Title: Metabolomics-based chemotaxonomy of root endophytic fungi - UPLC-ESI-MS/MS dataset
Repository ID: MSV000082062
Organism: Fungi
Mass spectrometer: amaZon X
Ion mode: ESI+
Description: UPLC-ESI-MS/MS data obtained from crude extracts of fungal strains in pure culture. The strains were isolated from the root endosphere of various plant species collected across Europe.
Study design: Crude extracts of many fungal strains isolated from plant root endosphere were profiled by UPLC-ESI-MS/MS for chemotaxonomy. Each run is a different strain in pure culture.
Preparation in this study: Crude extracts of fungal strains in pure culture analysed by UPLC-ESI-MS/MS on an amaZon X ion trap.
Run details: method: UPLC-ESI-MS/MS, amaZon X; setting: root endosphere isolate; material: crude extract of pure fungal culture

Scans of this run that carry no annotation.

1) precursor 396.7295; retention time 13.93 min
378.2640 413
377.2888 999
375.4025 57
337.2651 80
335.2740 91
326.2521 48
325.1932 182
313.2330 67
312.2274 293
311.1547 954
307.1525 143
297.2919 60
295.2301 74
294.1989 92
293.1395 269
271.1597 106
270.0929 175
269.1599 455
251.1425 280
241.1194 119
237.1794 82
227.2069 79
225.0614 51
215.1857 49
211.1163 53
201.1526 60
187.0969 85
125.1269 47

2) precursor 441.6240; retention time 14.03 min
425.2917 210
424.3318 943
423.3649 999
422.4086 267
405.3704 218
397.2267 159
395.2095 142
364.6845 211
341.2885 136
340.3582 154
315.2226 121
311.1902 137
287.3030 133
283.2536 119
270.2448 184
269.0872 215
261.1112 224
241.1550 300
235.1404 279
233.1079 356
215.1949 238
191.0219 178
189.1051 234
159.1766 158
150.9008 143
147.1616 186
145.0896 160
133.0904 124

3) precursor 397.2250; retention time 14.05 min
379.2617 84
378.3249 461
377.9237 78
377.3040 921
373.2235 66
354.1883 65
349.1411 71
337.2321 125
325.1725 133
322.1729 70
312.1516 239
311.2124 999
308.3026 119
307.2244 176
297.1657 104
293.3314 72
293.1324 263
283.2001 124
271.1901 141
270.1903 64
269.1773 440
267.2639 74
256.2023 67
253.2219 156
251.1368 145
241.1870 105
211.0555 78
173.0796 74

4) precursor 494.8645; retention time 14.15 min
479.2003 26
477.4281 22
461.3026 47
459.3345 27
427.1468 23
300.1489 40
270.3019 999
268.2832 51
255.1407 32
251.1781 23
243.0893 33
242.2476 118

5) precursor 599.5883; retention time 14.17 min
597.1741 121
583.4132 188
582.2369 124
581.4688 135
581.2903 473
580.4244 999
580.1316 208
565.1971 147
563.1577 179
562.4000 163
557.3972 136
556.0775 194
555.2677 931
544.4701 168
543.4218 208
541.5146 190
538.2603 128
527.4825 180
513.0936 125
493.1855 185
435.2629 166
433.4297 231
430.2924 127
427.3290 274
409.4719 123
383.2956 144
378.9937 122
305.2719 182

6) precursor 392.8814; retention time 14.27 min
375.2865 40
281.1452 102
280.1180 57
279.0208 339
278.1645 43
268.1063 46
260.8795 52
260.1213 67
168.0014 31
166.9638 221
149.9765 53
148.9945 999

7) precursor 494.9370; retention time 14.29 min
484.1792 101
479.3686 117
478.3586 347
476.4253 247
475.2856 249
475.0602 101
472.7152 187
465.1594 101
464.2045 262
453.1622 116
452.3476 131
451.3088 258
450.1693 151
449.8698 110
449.3598 187
448.2849 97
447.2960 162
439.4240 92
383.3054 103
381.0844 203
326.1157 96
298.3384 200
283.0765 135
271.3329 239
270.2922 999
255.1725 122
247.1661 102
242.3014 99

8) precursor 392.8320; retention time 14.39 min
375.2231 92
335.2805 34
323.2291 30
321.2000 43
305.2079 29
291.1858 40
289.1288 56
281.1028 44
280.1339 50
279.9002 30
279.0604 437
269.0753 58
268.1625 190
267.1507 80
265.1967 36
263.1390 57
261.0646 37
260.7567 83
259.9742 73
251.1076 63
249.1322 33
227.0990 37
195.0994 40
167.9076 41
166.9947 226
150.0649 64
149.0091 999
113.1011 164

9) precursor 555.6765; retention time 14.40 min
539.2147 152
538.4241 264
537.3066 146
536.5149 306
529.2191 191
521.3384 179
520.2717 144
513.2094 136
511.2433 999
495.3322 262
491.1211 132
490.2854 131
471.2064 162
469.1564 124
468.1781 149
467.1438 331
405.2401 232
382.0239 158
371.1380 166
327.1006 144
313.1295 211
301.2407 123
298.3290 329
283.0561 227
273.1158 153
267.1469 169
222.0396 259
200.0373 142

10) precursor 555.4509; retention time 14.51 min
539.3397 645
538.3182 999
537.3044 250
526.7777 218
511.1949 399
467.1999 232
466.1559 201
412.8371 244
411.4774 227
409.0530 199
407.9859 454
388.2098 230
379.2192 229
378.1155 240
372.1906 240
371.1219 371
350.1155 357
327.0716 235
313.1613 588
311.2736 247
299.1717 246
298.3565 312
298.1804 385
283.1666 306
255.1196 200
228.8967 210
211.1155 197
185.0564 400

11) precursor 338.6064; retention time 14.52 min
322.2997 184
321.3233 831
304.2886 182
303.2905 999
268.2527 61
247.1372 42
240.1801 65
233.1498 68
226.1396 60
223.1086 32
212.1419 45
205.2136 65
198.2060 48
191.1188 68
184.2008 34
177.1452 113
165.1436 30
163.1579 118
156.1403 42
151.1077 46
149.1441 122
139.1531 35
137.1541 58
135.1174 101
123.0532 71
121.0761 73
111.1279 63
109.0822 74

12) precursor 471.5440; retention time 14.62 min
469.4064 224
455.1782 35
454.3232 37
452.3392 65
428.7542 28
427.1989 40
420.7338 44
405.2094 29
395.0838 51
387.0964 37
374.2315 35
339.1287 48
329.2304 33
328.1337 26
319.1743 26
300.2236 41
289.1627 30
288.7658 36
288.3282 32
287.9705 83
287.1362 42
286.9301 53
286.3241 32
285.9677 217
243.9455 32
207.9565 50
173.0467 124
172.0831 999

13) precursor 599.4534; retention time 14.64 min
597.4900 165
597.2789 176
595.3012 254
582.4693 174
581.2971 405
580.3291 611
579.5841 229
579.3507 231
556.2591 266
555.1895 999
553.2840 145
545.4980 242
541.3286 140
537.1975 143
527.5159 163
512.2313 195
507.6008 265
493.2106 229
467.2294 210
449.2623 158
433.2007 529
432.2311 998
419.2891 179
372.1893 216
371.2021 977
319.2033 192
313.3165 179
313.0971 311

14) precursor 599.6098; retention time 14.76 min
582.3909 93
581.3677 294
580.5046 138
579.2880 164
576.3348 85
569.2092 92
556.2103 192
555.1898 675
554.8115 91
552.2877 87
538.3032 98
537.2306 92
515.1464 87
511.2525 286
493.2067 343
475.2361 280
467.1856 172
455.5218 85
449.1790 97
433.2872 275
432.2674 999
419.2751 342
372.0535 88
371.1683 394
357.3034 123
344.0563 112
337.1759 126
313.1058 87

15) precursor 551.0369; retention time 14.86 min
535.4127 492
534.3853 152
533.4101 42
533.1968 288
532.2582 31
531.3715 37
491.4853 31
467.2480 53
466.2330 48
465.1854 88
461.3018 39
449.2144 35
444.4058 47
428.3656 46
425.1816 71
394.0219 32
393.1315 101
342.2744 37
303.0973 30
299.2889 328
298.3206 999
287.1405 33
285.1163 31
283.1002 50
260.1781 29
251.1156 28
213.1157 36
195.0817 33

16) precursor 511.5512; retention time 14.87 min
509.3624 23
507.1213 21
495.3846 23
495.2458 55
494.3400 37
493.3546 58
493.1504 41
492.3707 151
477.2889 27
468.1549 24
467.2210 72
466.2624 30
465.5000 25
453.2421 20
395.3252 54
395.1554 23
343.1365 37
327.1146 70
283.0862 36
256.1129 106
255.1123 999
216.1642 31
213.0844 76
197.0959 210
177.1586 35

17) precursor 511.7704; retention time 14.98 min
501.2095 150
495.3210 719
494.9599 385
494.3234 413
493.2302 255
492.1471 178
477.2812 345
468.2821 261
467.1893 723
465.2658 284
447.3668 157
395.0218 155
377.2109 177
366.1469 150
362.0554 149
328.0712 145
327.1163 489
317.3343 199
311.1775 218
291.0845 195
283.1369 263
256.2017 418
255.3074 374
255.1039 999
244.0220 157
185.0954 210
170.9905 221
156.0531 190

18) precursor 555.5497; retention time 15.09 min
551.2929 109
539.3426 259
539.0603 125
538.3080 117
537.2776 269
536.5504 334
535.2946 141
521.3768 370
519.8940 194
512.1362 264
511.2103 999
509.3348 191
493.2560 274
477.4645 106
477.2407 103
467.2309 268
455.0929 148
408.0224 520
405.2039 282
383.0846 136
372.2285 101
371.2201 463
355.3656 133
328.1148 164
317.1207 129
301.2192 158
235.0609 112
222.0654 111

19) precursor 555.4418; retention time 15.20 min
553.4056 300
539.3158 315
537.2338 631
536.5964 292
536.3991 586
521.0262 247
519.3348 161
511.2130 999
509.3698 440
491.5168 265
485.1469 157
468.2586 137
427.2409 164
423.1886 315
409.0284 276
407.9856 716
405.0847 204
402.2406 140
380.1469 195
361.1714 160
353.0246 261
352.0797 330
348.9596 218
325.3655 196
293.1399 147
259.0328 218
235.0458 161
201.2092 140

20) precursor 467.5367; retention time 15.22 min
451.3182 897
450.2927 530
449.1714 367
448.3201 520
447.3312 999
431.2961 328
423.1047 398
421.3195 500
408.2097 390
406.2072 353
384.9983 323
370.2113 833
355.0359 721
354.1305 709
338.2382 337
335.2072 336
317.1148 512
311.1393 429
298.1816 467
283.1587 743
267.1300 338
259.0739 699
243.1010 320
242.8909 348
239.0653 897
215.0242 351
198.9945 337
175.0784 320

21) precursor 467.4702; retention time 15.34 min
451.3105 999
450.3131 278
449.4495 285
449.2725 499
448.2104 485
447.2376 757
437.4251 217
428.3657 180
424.1409 259
423.1540 296
421.1997 287
409.4124 397
405.6794 194
403.2097 193
393.4308 639
392.4258 826
381.2863 176
366.2650 199
355.0320 233
353.3371 175
339.1597 257
337.1354 357
283.2342 533
259.1072 373
239.0489 428
177.1759 220
161.1071 249
133.0688 230

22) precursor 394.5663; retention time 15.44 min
336.3299 25
324.2601 50
323.2312 361
322.2455 262
282.1793 80
268.1356 31
252.1592 29
173.0358 38
135.0984 79
134.0988 999

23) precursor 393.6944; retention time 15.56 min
375.2828 71
336.2201 60
335.2713 166
323.2013 30
310.2308 29
309.1593 75
297.1706 41
291.2270 42
283.1754 25
270.1980 41
269.1667 485
268.1633 999
267.1310 223
265.1486 47
263.1010 23
253.0524 46
251.1445 53
241.1556 25
227.1531 44
215.0974 33
213.0460 31
212.1271 26
211.1199 74
199.1429 111
181.1086 24
171.0631 27
169.0802 24
134.0984 38

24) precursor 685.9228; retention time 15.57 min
683.6779 80
675.4597 76
669.3952 73
643.4066 140
643.3088 435
640.7403 105
601.3656 122
600.2365 105
599.2791 999
581.3660 221
571.3932 260
557.2051 23
542.4276 98
515.3885 237
498.2094 125
493.1476 56
484.1472 67
465.2093 87
428.1157 81
418.8606 22
405.2159 83
379.3345 56
287.0492 25

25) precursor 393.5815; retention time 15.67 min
375.2879 72
349.2355 24
336.2509 46
335.2332 154
323.1722 36
309.1963 64
297.2090 42
291.1851 31
283.2299 35
270.1143 46
269.1475 479
268.1528 999
267.1537 211
265.1190 25
253.1456 57
251.2230 86
241.1154 28
227.1563 53
226.1694 25
225.1106 40
212.1572 26
211.1004 126
199.1128 76
181.1185 32
173.0623 31
171.0738 35
157.0920 33
134.0803 33

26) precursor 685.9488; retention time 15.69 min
669.2720 95
667.3298 195
666.7449 175
666.4932 120
651.4766 154
650.2730 71
644.3542 57
643.2992 232
641.1797 73
627.2715 62
621.2933 87
611.3226 65
600.4181 69
600.2082 236
599.2508 999
581.3138 63
572.2720 60
571.4907 89
569.3969 58
565.2751 77
515.4475 129
511.2595 131
505.2721 55
449.1469 57
431.1782 83
429.3046 70
429.0751 182
347.1268 119

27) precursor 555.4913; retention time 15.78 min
545.4076 132
539.2507 134
538.1871 122
537.2555 399
519.3970 143
513.2202 116
512.2199 259
511.1690 999
508.4592 132
493.1875 255
486.1782 138
471.2853 114
467.1743 122
453.2258 120
449.1375 142
425.9921 108
423.1713 190
408.9652 135
407.9963 390
406.0545 151
371.1411 639
347.1364 108
317.2261 137
315.0844 108
312.9608 175
303.1398 140
301.1484 114
257.0842 130

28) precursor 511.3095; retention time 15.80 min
509.3262 113
507.2661 252
503.1566 144
495.4235 524
494.2764 205
493.3557 172
492.0844 111
491.4915 180
476.3143 105
467.2283 999
465.2524 349
451.1469 98
449.2209 295
448.2093 136
446.3032 143
441.9300 115
423.2151 492
405.1309 257
396.1771 116
368.3655 105
327.1177 659
316.9921 108
303.1209 214
283.9914 208
283.1042 365
257.1686 229
254.2767 270
243.1657 96

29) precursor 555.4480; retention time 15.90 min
553.3337 303
539.3928 134
537.3955 277
537.1815 339
536.5579 234
536.2772 197
535.3989 157
512.0753 185
511.1596 999
510.2712 163
499.4594 122
495.0532 331
493.3898 127
491.3898 219
467.2240 245
445.4594 120
429.3669 163
413.7722 130
407.9788 876
387.1781 137
373.0220 120
371.1818 508
331.0219 132
327.1387 157
313.2751 655
301.2065 134
287.1159 123
222.0844 282

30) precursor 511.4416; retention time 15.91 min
507.2927 212
495.3239 152
495.1798 412
494.4666 191
493.2464 167
492.5409 214
492.0492 134
478.2404 146
470.2933 213
469.0513 154
467.1947 999
466.4199 137
463.3152 148
451.3940 131
449.1092 210
425.1216 144
423.1645 324
385.2719 144
357.3972 151
339.0646 162
328.1725 141
327.2097 540
317.1766 198
303.1333 232
283.3271 199
283.0895 421
254.1362 217
228.1904 135

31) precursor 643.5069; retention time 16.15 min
641.3309 265
626.3775 162
625.2751 101
623.4385 156
601.3006 127
600.2847 356
599.2230 983
581.1371 133
556.2277 232
537.1831 325
521.9285 137
511.1325 186
493.2577 260
486.2689 170
483.3321 161
477.1662 110
476.1574 272
475.3441 173
475.1848 465
474.2106 616
473.1895 999
449.2300 250
431.2036 118
429.2078 269
427.1806 258
389.1633 121
371.1299 380
325.3655 116

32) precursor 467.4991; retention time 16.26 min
464.6788 190
452.2116 162
451.2647 999
450.3079 183
449.1254 276
447.2078 235
444.7948 162
432.1093 182
429.2678 201
424.3356 173
423.1970 286
421.2892 362
409.2985 257
405.2603 197
384.3039 255
379.1721 204
378.2405 145
361.1732 145
355.0521 264
338.1721 179
337.1541 198
293.1340 171
283.1484 571
259.0653 651
239.1016 428
203.1151 149
175.1780 159
159.1345 144

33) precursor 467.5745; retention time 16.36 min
463.2062 192
451.2981 322
450.1857 202
449.3943 154
448.2970 447
447.2172 244
437.1467 186
431.2343 232
430.2310 188
423.1926 871
421.3375 449
404.3038 143
367.3785 223
365.2870 163
355.0158 344
339.1993 390
337.1765 222
335.0016 243
327.2204 211
309.0935 205
283.1022 999
259.0476 376
241.1147 168
240.1498 148
239.0856 627
177.0174 207
168.0514 176
132.9839 165

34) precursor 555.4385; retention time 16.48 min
553.2855 268
539.3041 223
537.6107 136
537.1465 198
536.6127 268
528.2095 151
514.4729 147
512.2088 412
511.2326 647
493.2026 228
490.9905 174
473.3909 203
467.1779 373
423.1235 213
408.0631 999
405.2795 133
371.2090 375
363.1565 157
361.0531 179
354.0533 125
351.9115 189
331.2142 207
317.1857 134
313.1306 165
311.2299 145
284.2938 179
259.1514 136
193.9928 169

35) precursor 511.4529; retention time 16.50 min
509.3047 217
507.2770 275
496.2802 175
495.3699 258
495.1800 350
494.2211 367
493.1139 191
492.4041 272
491.2402 347
488.8033 183
467.1882 997
465.2668 513
451.2611 525
449.1749 292
425.1117 179
423.1928 194
361.0913 169
357.0888 240
343.1316 179
327.1757 999
315.0570 175
284.0134 285
283.1035 899
259.0374 322
256.2332 154
245.1466 179
243.0780 484
177.0308 223

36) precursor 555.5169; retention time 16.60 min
544.8031 168
540.3655 148
539.2709 340
538.4296 124
537.3945 312
537.0950 170
519.2720 146
514.4436 187
512.2708 239
511.8045 271
511.3560 205
511.1658 999
509.2666 165
497.2404 187
491.3660 237
467.2033 363
459.1468 239
453.1764 238
408.9630 275
407.9793 952
405.2273 155
371.1092 308
357.1158 217
327.0550 162
303.1319 151
259.0659 150
243.1417 144
214.8969 151

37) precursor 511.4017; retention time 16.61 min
509.2455 553
508.3421 177
507.2551 319
495.2743 689
493.2517 999
491.5585 185
481.4352 176
470.1809 176
468.1713 261
467.2505 971
465.2748 448
449.2988 200
437.4282 250
413.2597 169
397.8350 166
385.2047 353
353.3271 162
335.1053 188
327.1137 532
317.0218 198
303.0974 288
301.0915 164
283.1076 741
256.2038 254
243.1622 332
239.0662 236
235.1469 244
215.1032 161

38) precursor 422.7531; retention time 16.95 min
405.2264 23
380.1960 22
364.2518 22
351.2664 110
350.2713 99
338.1904 36
337.2632 395
336.2717 999
323.2663 31
322.2613 77
296.2023 38
176.1137 22
162.1428 47
148.0780 113
134.1079 112

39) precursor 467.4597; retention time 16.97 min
465.2125 367
451.2474 600
449.2411 159
448.3000 159
447.4113 207
445.2249 162
437.1493 198
424.2113 359
423.2245 999
422.2866 173
421.3112 614
409.3288 275
399.2429 169
395.2196 253
368.1292 195
366.3189 193
355.0397 286
336.1587 178
335.0787 293
329.6810 248
311.1906 231
297.1651 196
283.1439 330
259.0402 319
245.1156 177
241.1598 248
240.0784 202
239.0967 407

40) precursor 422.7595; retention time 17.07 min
379.2030 26
378.2188 22
377.2545 42
364.3040 31
351.2646 80
350.2329 96
338.3079 42
337.2427 258
336.2414 999
323.0215 24
322.2951 68
296.2339 48
195.1229 37
162.2072 40
148.0753 129
134.0449 50

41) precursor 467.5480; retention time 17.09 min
451.2781 999
450.2823 201
449.1240 489
448.2082 553
424.1949 221
423.2116 934
421.3271 392
410.8354 232
405.2489 244
400.2119 293
393.0139 239
389.1104 470
356.0405 272
355.0533 447
354.1051 238
337.1065 417
309.1842 227
299.2540 193
284.2692 231
283.1553 732
259.0635 461
239.0645 435
231.1203 259
215.0309 194
203.1278 189
177.0934 240
161.0562 240
149.1252 205

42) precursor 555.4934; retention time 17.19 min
553.6223 74
553.3601 73
553.2188 105
539.4491 74
539.2335 90
538.2356 160
536.1156 116
526.5303 90
519.2095 114
512.3025 79
512.0224 83
511.2337 999
510.2916 85
508.2973 106
487.2723 99
423.1711 102
407.9734 373
387.2260 75
371.1337 356
367.1157 89
356.1782 76
351.9218 142
327.1597 161
313.1422 77
299.0844 77
284.2128 77
214.9133 111
213.0218 95

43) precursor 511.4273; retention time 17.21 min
509.1737 323
508.1911 162
507.2879 774
495.2569 302
493.1588 324
492.2548 293
488.8000 212
468.2187 418
467.2113 999
466.2899 191
465.2796 380
464.3971 193
464.0842 161
449.1494 356
429.2360 206
423.2444 513
405.1768 179
399.3135 156
380.0790 152
358.0729 159
341.2386 168
327.0331 460
305.0994 196
303.0867 337
283.1409 840
282.2970 338
257.2411 195
215.0643 167

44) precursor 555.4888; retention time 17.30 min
544.8973 100
538.4230 90
537.2791 226
537.0162 128
535.2722 119
520.3445 112
512.2612 245
511.2045 999
510.1205 113
509.4166 137
499.4909 88
494.1622 153
482.2738 120
469.1166 105
467.2344 99
423.3349 121
408.9710 89
408.0043 472
405.9399 349
402.2405 166
379.1819 137
371.1632 478
327.2271 116
303.1868 152
301.0218 153
297.2594 133
242.9596 97
239.0845 92

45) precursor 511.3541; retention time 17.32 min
509.3771 276
507.2446 590
495.2638 826
494.4298 565
493.2673 365
492.9666 172
492.3213 216
475.1398 223
468.3250 497
467.2050 870
465.2703 468
464.2391 169
452.4420 170
449.2323 697
425.2770 522
423.2090 406
407.3609 168
394.2048 202
386.0844 195
383.1975 281
362.0528 178
327.1799 567
305.1219 329
303.0203 305
284.1654 202
283.1833 999
256.2778 352
217.1157 443

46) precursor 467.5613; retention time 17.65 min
465.2655 354
454.8030 229
451.2505 708
449.2453 253
447.2905 215
444.8142 429
434.2219 260
432.3484 318
423.1942 660
421.2646 292
420.2226 362
412.7718 235
402.7006 288
385.1591 351
355.0150 999
339.1809 988
338.1299 300
337.1640 489
328.1579 215
327.2184 308
326.0571 236
317.1409 229
311.0472 300
283.0901 574
259.1760 390
242.9041 247
239.1253 382
198.9684 439

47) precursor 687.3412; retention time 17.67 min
687.3379 999
685.4582 19
685.2395 35
684.4325 37
683.3604 69
643.2863 109
625.3266 25
602.3898 20
601.2097 33
600.2637 108
599.2300 81
597.3444 25
582.2263 30
581.2443 26
555.4760 19
537.1824 38
511.2363 30
432.0390 61
431.0273 279
430.0338 421
429.0267 236
396.0859 22
361.7998 22
360.9844 42
359.9359 23
356.0188 63
355.0438 95
268.9768 39

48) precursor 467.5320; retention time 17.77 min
464.0142 281
459.2340 397
458.2869 709
451.2409 300
450.9917 408
450.1819 309
445.8525 292
445.3103 937
431.6848 342
426.1356 400
425.2309 288
423.1947 806
420.9499 396
412.2329 503
397.2720 314
390.1711 536
355.0521 404
339.1230 999
337.1321 345
335.2128 516
327.1625 413
310.1108 318
299.2717 375
298.1003 441
283.0872 385
281.0924 351
238.9464 279
161.0997 280

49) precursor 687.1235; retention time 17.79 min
685.2920 42
667.3995 53
644.3196 54
644.1115 61
643.2386 189
641.5959 41
617.0919 58
606.7624 40
602.5015 43
601.2354 67
600.2800 109
599.1993 69
515.2553 62
513.3300 47
511.2261 41
432.0316 78
431.0263 428
430.0184 999
429.0240 410
361.9581 49
360.1765 40
359.8323 79
358.9600 43
357.0057 92
356.0128 197
355.0777 125
269.9128 57
268.9545 65

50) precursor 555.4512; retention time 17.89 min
547.0242 172
543.9618 206
539.4081 501
538.5607 139
537.4473 278
536.5933 234
536.3602 285
535.3491 194
534.7382 143
529.8284 240
519.3616 161
513.2035 208
511.2550 999
510.9649 168
494.2543 143
493.1705 196
449.1309 238
408.0400 356
405.1551 146
400.2099 252
390.7408 149
347.2076 147
303.1135 215
300.9684 156
299.0244 148
223.0532 140
222.0806 146
211.0844 172

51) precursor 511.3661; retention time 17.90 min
509.2156 562
493.1667 582
492.2665 332
490.5310 442
489.7783 574
489.2362 669
487.4299 427
478.4718 444
471.0479 378
470.3979 377
469.2065 397
468.2706 340
467.1462 817
464.9908 468
464.3382 793
459.4592 356
449.2102 754
448.2377 354
427.1849 374
390.7971 376
379.2097 492
351.0742 341
338.2405 624
327.1970 999
305.1347 317
283.2962 324
283.0826 460
256.2203 615
